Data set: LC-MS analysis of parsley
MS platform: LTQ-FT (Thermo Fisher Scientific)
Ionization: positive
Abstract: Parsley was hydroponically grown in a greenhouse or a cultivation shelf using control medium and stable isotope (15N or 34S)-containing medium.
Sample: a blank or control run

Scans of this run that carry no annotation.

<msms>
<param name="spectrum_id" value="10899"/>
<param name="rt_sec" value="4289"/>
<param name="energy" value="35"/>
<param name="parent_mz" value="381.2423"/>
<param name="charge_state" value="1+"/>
<mass_to_charge>371.6915 363.2849</mass_to_charge>
<relInt>5 100</relInt>
</msms>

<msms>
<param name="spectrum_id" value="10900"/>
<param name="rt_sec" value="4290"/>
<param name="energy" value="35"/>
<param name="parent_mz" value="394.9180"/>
<mass_to_charge>377.3156 349.1906</mass_to_charge>
<relInt>100 4</relInt>
</msms>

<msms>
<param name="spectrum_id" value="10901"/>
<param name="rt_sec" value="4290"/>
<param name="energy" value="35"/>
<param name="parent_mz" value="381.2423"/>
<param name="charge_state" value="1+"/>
<mass_to_charge>365.3312 342.1850 265.3225</mass_to_charge>
<relInt>100 5 5</relInt>
</msms>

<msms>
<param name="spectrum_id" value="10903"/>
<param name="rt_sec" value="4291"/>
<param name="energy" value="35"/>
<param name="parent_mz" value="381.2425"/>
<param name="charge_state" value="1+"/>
<mass_to_charge>363.1967</mass_to_charge>
<relInt>100</relInt>
</msms>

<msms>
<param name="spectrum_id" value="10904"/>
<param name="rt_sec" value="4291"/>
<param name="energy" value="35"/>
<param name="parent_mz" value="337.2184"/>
<mass_to_charge>319.3142 309.3516 301.3255 295.2637 293.1993 281.3077 279.2536 253.2743 243.2910 241.1226 213.1233 209.1503 197.0061 195.1234 173.1096 159.1758</mass_to_charge>
<relInt>100 8 4 7 5 4 4 4 11 5 8 4 4 5 7 5</relInt>
</msms>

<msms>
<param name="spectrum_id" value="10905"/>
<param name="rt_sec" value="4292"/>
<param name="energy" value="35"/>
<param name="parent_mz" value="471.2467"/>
<mass_to_charge>453.3506 447.8279 435.4440 430.1762 429.5280 425.4128 415.2973 411.2900 383.8379 297.3466 262.1868 233.7993 227.1792 217.9463</mass_to_charge>
<relInt>22 31 8 100 4 9 5 6 5 5 5 10 5 63</relInt>
</msms>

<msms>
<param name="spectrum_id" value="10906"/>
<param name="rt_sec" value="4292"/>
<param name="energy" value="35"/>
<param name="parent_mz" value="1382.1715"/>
<mass_to_charge>1340.3220 1335.9951 1330.8599 1128.2749 840.9031</mass_to_charge>
<relInt>27 82 21 43 100</relInt>
</msms>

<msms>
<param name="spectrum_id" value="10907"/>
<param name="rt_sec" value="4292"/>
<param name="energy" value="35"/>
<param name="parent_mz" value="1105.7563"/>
<mass_to_charge>1087.5891 1075.4392 1069.4547 1067.0787 1060.1136 1050.8464 1046.9222 1019.4669 931.5039 903.0350 873.1271 807.8799 793.6631 671.6707 640.1166 626.5813</mass_to_charge>
<relInt>54 46 49 38 60 94 100 27 55 16 46 14 85 49 61 50</relInt>
</msms>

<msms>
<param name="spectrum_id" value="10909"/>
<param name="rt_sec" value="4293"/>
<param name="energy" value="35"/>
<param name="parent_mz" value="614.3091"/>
<mass_to_charge>604.7000 597.4116 596.4499 595.2418 592.5666 591.0605 578.4157 577.3272 573.1037 568.4802 567.4592 556.5635 531.9606 527.2294 519.2603 517.2991 509.5061 474.3148 472.2435 463.9742 448.4683 443.7085 431.4535 409.0125 397.0079 396.3475 369.2742 367.2665 365.3805 363.2195 355.2923 309.3403 307.2956 272.2050 255.1662 225.0099</mass_to_charge>
<relInt>10 17 100 52 7 14 19 11 7 8 17 19 14 20 28 6 18 21 13 7 8 7 15 10 6 8 6 10 15 8 7 9 19 9 11 10</relInt>
</msms>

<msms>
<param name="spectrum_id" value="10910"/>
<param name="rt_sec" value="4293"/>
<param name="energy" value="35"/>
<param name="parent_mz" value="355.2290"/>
<mass_to_charge>337.1960 326.4016 313.7029</mass_to_charge>
<relInt>100 44 15</relInt>
</msms>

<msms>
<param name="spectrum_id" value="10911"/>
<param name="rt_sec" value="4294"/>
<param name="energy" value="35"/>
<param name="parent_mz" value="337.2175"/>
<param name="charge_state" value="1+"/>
<mass_to_charge>319.2566 309.2048 301.3421 295.2689 279.2698 267.1742 261.2604 253.1417 251.2947 239.2347 227.1431 225.1669 213.1589 195.0721 187.2289 159.0678 145.0606 123.1245</mass_to_charge>
<relInt>100 12 7 8 10 7 5 4 6 7 5 6 7 5 5 6 6 6</relInt>
</msms>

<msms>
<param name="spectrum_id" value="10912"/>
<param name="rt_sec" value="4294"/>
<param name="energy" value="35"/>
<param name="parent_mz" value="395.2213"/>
<mass_to_charge>377.2831</mass_to_charge>
<relInt>100</relInt>
</msms>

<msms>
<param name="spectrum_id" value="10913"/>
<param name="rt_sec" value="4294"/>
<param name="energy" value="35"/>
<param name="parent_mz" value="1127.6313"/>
<mass_to_charge>1127.6279 1113.1060 1108.9104 1107.3386 1106.1201 1099.9457 1091.3689 1090.0840 1086.7061 1063.1113 1023.1431 1000.7688 855.5520 845.9856 830.8204</mass_to_charge>
<relInt>15 38 7 7 23 8 23 100 6 13 16 12 13 6 19</relInt>
</msms>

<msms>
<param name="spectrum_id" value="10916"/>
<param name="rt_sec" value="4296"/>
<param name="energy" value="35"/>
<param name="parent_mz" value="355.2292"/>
<mass_to_charge>337.3015 336.3848 326.3998 313.9471 313.3129</mass_to_charge>
<relInt>100 12 55 13 6</relInt>
</msms>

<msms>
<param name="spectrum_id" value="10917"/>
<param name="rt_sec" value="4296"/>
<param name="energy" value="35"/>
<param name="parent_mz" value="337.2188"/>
<mass_to_charge>319.2842 309.3486 295.9955 295.1972 293.1178 243.1756 241.1148 159.0072 145.0695</mass_to_charge>
<relInt>100 10 4 5 5 12 5 4 5</relInt>
</msms>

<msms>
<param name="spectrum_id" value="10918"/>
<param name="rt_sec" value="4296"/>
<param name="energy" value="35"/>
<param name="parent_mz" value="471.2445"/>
<mass_to_charge>453.3464 452.6891 448.0386 447.3025 441.1422 435.2837 430.2092 415.4101 384.2759 299.9094 247.7370 220.0616 217.9612 176.9630</mass_to_charge>
<relInt>20 17 14 15 5 7 100 7 5 4 7 5 45 9</relInt>
</msms>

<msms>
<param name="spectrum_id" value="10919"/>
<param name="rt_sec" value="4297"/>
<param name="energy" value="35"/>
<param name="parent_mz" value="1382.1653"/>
<mass_to_charge>1372.2555 1336.1387 1222.2810 1097.8477 531.3190</mass_to_charge>
<relInt>42 48 100 51 90</relInt>
</msms>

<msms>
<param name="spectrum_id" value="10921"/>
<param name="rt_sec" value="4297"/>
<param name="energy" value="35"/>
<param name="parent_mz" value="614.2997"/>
<mass_to_charge>612.4642 605.6543 605.0156 597.3839 596.2914 595.3836 588.8495 578.9527 578.3172 572.9769 570.6368 568.9473 567.9864 564.6981 560.7571 556.4081 554.4694 553.1505 552.3600 549.9677 521.3410 498.6628 487.1489 482.2836 481.3619 454.4822 453.1588 429.5092 425.3884 398.4599 387.2627 382.9831 337.1741 293.3645 285.2747 273.8297</mass_to_charge>
<relInt>10 14 22 32 100 18 7 8 10 18 14 14 16 7 6 6 13 10 7 10 16 9 10 6 10 5 6 6 5 11 9 9 5 5 5 8</relInt>
</msms>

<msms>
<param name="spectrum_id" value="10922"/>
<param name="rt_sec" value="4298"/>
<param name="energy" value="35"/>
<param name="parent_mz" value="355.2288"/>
<mass_to_charge>337.2672 336.4012 327.4059 314.0257</mass_to_charge>
<relInt>100 11 17 13</relInt>
</msms>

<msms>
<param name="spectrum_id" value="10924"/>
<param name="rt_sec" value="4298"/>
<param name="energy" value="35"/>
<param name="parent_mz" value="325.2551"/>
<mass_to_charge>307.2926 269.2778 268.1483</mass_to_charge>
<relInt>47 100 33</relInt>
</msms>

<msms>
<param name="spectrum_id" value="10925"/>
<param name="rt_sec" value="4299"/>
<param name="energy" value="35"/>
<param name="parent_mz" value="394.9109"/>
<mass_to_charge>377.3322</mass_to_charge>
<relInt>100</relInt>
</msms>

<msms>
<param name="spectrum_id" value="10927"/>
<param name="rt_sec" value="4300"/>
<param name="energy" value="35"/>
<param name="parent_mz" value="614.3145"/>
<mass_to_charge>605.8583 598.0601 597.3027 596.5340 595.5339 585.6429 584.4677 578.4642 577.7237 570.7996 569.4011 568.4552 567.8073 563.4993 557.2538 555.4852 534.2097 533.0543 521.5115 509.5330 497.3888 493.2983 430.2332 425.2192 411.4333 401.1551 400.4056 395.3100 371.0392 354.1244 353.2078 316.2070 305.2196 271.1400 193.1750 190.2441</mass_to_charge>
<relInt>50 30 100 97 88 9 10 14 10 10 21 10 11 15 12 17 14 17 29 14 22 23 13 11 9 13 10 19 18 8 11 11 20 15 12 10</relInt>
</msms>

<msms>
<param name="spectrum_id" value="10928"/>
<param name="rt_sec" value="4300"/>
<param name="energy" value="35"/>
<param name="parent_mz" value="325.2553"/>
<mass_to_charge>307.2535 269.1895 268.1921 247.2599 213.1576</mass_to_charge>
<relInt>38 100 35 12 4</relInt>
</msms>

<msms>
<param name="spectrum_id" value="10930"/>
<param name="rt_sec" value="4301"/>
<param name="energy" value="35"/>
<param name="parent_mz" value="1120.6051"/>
<mass_to_charge>1111.3081 1103.9701 1102.9907 1102.1936 1099.0769 1068.1865 890.2028 878.0117 870.2290 821.2955 808.9210 778.2344 665.9648</mass_to_charge>
<relInt>37 15 28 50 100 11 63 16 34 12 30 14 23</relInt>
</msms>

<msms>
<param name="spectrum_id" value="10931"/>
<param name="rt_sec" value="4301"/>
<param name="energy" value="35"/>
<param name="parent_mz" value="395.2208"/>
<mass_to_charge>377.3324</mass_to_charge>
<relInt>100</relInt>
</msms>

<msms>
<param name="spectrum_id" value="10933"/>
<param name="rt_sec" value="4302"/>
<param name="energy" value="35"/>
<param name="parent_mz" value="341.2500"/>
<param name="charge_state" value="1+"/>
<mass_to_charge>323.2389 247.2953 135.0997</mass_to_charge>
<relInt>100 5 4</relInt>
</msms>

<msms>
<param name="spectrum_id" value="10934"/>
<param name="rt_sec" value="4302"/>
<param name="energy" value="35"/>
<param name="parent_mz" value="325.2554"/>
<mass_to_charge>307.3178 269.2693 268.1753 213.1432</mass_to_charge>
<relInt>36 100 23 4</relInt>
</msms>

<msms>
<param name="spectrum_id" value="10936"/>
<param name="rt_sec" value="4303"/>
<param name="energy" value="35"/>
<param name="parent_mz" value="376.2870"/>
<mass_to_charge>367.1991 362.6732 359.1992 358.1837 357.2915 355.7916 353.7066 352.9251 348.2018 341.2611 340.1575 335.8722 335.1620 331.3580 330.6778 320.1052 313.3281 310.1389 306.2260 302.3493 293.0122 280.2068 276.0787 270.2064 268.2463 255.0556 222.1378 196.2190 181.0470 151.1594 132.0605</mass_to_charge>
<relInt>11 6 100 76 18 7 25 7 4 47 9 6 32 10 6 12 53 7 7 6 6 5 5 6 5 4 5 4 4 6 4</relInt>
</msms>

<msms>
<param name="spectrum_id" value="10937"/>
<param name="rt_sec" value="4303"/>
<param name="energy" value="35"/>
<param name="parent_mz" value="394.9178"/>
<mass_to_charge>377.3314 376.4367 337.2636 301.3354</mass_to_charge>
<relInt>100 20 4 4</relInt>
</msms>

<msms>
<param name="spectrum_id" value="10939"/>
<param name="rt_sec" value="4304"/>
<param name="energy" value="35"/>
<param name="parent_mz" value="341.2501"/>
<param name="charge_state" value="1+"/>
<mass_to_charge>323.2368 247.2835</mass_to_charge>
<relInt>100 5</relInt>
</msms>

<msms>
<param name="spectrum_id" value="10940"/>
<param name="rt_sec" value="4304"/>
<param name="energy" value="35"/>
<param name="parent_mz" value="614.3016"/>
<mass_to_charge>603.1801 597.2390 596.3083 595.2885 594.1929 587.7617 579.6723 577.3742 576.0192 569.1876 568.2495 554.8990 533.9565 527.1349 521.6213 507.2135 501.5464 487.1398 457.2424 445.0046 441.2380 425.2385 415.2318 383.3879 332.8381 307.2375 302.0394 282.1654 199.0081</mass_to_charge>
<relInt>5 17 100 34 4 6 5 6 5 7 7 16 10 12 8 6 7 8 6 4 5 6 9 5 5 5 5 5 5</relInt>
</msms>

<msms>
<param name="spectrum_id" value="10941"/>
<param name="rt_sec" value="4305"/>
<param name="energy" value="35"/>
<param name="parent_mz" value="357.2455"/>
<mass_to_charge>340.3855 339.3132 338.3841 321.2690 314.3488 263.2986</mass_to_charge>
<relInt>6 100 47 6 6 6</relInt>
</msms>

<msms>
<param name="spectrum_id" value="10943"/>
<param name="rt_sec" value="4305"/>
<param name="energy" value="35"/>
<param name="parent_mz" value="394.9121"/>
<mass_to_charge>377.2947 376.2299</mass_to_charge>
<relInt>100 7</relInt>
</msms>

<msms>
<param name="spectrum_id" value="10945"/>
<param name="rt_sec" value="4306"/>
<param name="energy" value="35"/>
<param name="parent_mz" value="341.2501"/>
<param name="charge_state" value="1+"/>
<mass_to_charge>323.2639 247.3039</mass_to_charge>
<relInt>100 5</relInt>
</msms>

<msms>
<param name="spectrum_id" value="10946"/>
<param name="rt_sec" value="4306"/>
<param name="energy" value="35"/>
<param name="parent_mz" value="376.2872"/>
<mass_to_charge>367.7624 367.0884 359.1482 358.3208 352.8417 348.8210 347.8618 341.2693 340.1445 339.0478 334.9276 334.2188 332.3917 329.8995 325.2678 320.6578 319.2975 318.3712 316.6620 313.3214 309.8881 308.7387 306.0687 295.3043 293.0467 292.2635 285.0451 277.1362 272.0454 268.9115 268.0143 258.0619 245.1871 232.1985 210.0272 201.2368</mass_to_charge>
<relInt>11 14 93 100 17 21 13 52 21 8 60 33 10 9 6 15 25 14 16 48 15 8 18 16 13 11 8 9 6 13 6 7 11 6 8 6</relInt>
</msms>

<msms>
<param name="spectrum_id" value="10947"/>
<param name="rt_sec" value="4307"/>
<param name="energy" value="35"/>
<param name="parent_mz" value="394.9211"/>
<mass_to_charge>377.3745 376.2557</mass_to_charge>
<relInt>100 10</relInt>
</msms>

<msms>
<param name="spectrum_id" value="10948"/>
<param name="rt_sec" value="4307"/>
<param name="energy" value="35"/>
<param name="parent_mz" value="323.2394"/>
<mass_to_charge>308.2255 305.1946 295.3129 287.2600 279.1525 268.2806 267.1945 263.1341 255.2917 253.1158 247.2646 245.2016 241.3043 227.1560 220.8628 211.1641 209.0858 205.1613 199.0456 197.1170 195.1864 185.1790 183.1102 177.1182 169.1813 167.1506 163.0823 157.1287 149.1047 147.0783 135.1047 133.0845 131.0354 129.1605 121.0426 95.0738</mass_to_charge>
<relInt>11 100 7 15 14 16 12 8 9 9 32 25 8 10 7 17 11 12 8 9 9 13 13 9 10 9 15 13 15 8 18 12 7 7 15 11</relInt>
</msms>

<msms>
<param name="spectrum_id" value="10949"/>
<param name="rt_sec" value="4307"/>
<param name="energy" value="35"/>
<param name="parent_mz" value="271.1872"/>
<mass_to_charge>253.2371 235.0570 229.8969 211.2247 193.0206 171.0035 157.0674 147.0085 142.9904 76.9415</mass_to_charge>
<relInt>100 6 6 5 6 9 8 5 6 5</relInt>
</msms>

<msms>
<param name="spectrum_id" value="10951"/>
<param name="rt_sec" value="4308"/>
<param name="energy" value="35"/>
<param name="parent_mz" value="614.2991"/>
<mass_to_charge>609.2198 605.0317 603.4951 597.4429 596.4471 595.5129 578.1857 576.2849 575.4127 568.5995 567.7040 565.1261 559.8459 550.1249 535.3947 525.6864 518.3411 516.5198 501.1959 499.6929 476.2693 445.2579 439.9465 425.7282 412.0944 396.0787 392.0793 372.2980 370.1881 360.3578 335.3583 313.0233 285.3137 284.2156 269.0567</mass_to_charge>
<relInt>4 4 11 28 100 75 9 6 9 13 17 10 6 6 19 5 4 22 5 5 7 10 6 6 4 6 6 9 6 6 8 5 6 6 4</relInt>
</msms>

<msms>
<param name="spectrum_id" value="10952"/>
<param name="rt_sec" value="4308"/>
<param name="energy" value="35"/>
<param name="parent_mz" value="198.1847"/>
<mass_to_charge>181.2142 180.0813 176.9155 163.2051 156.9629 142.0525 138.1833 135.1175 128.0381 125.1487 124.0521 123.0601 121.1064 111.0903 108.9407 107.0226 100.0123 97.0546 94.9765 92.9305 86.0086 83.0118 81.0322 78.9978 71.9833 70.9638 69.0047 66.9980</mass_to_charge>
<relInt>7 25 5 13 21 7 10 17 31 16 7 9 42 39 10 48 26 70 39 35 15 100 50 18 25 16 47 15</relInt>
</msms>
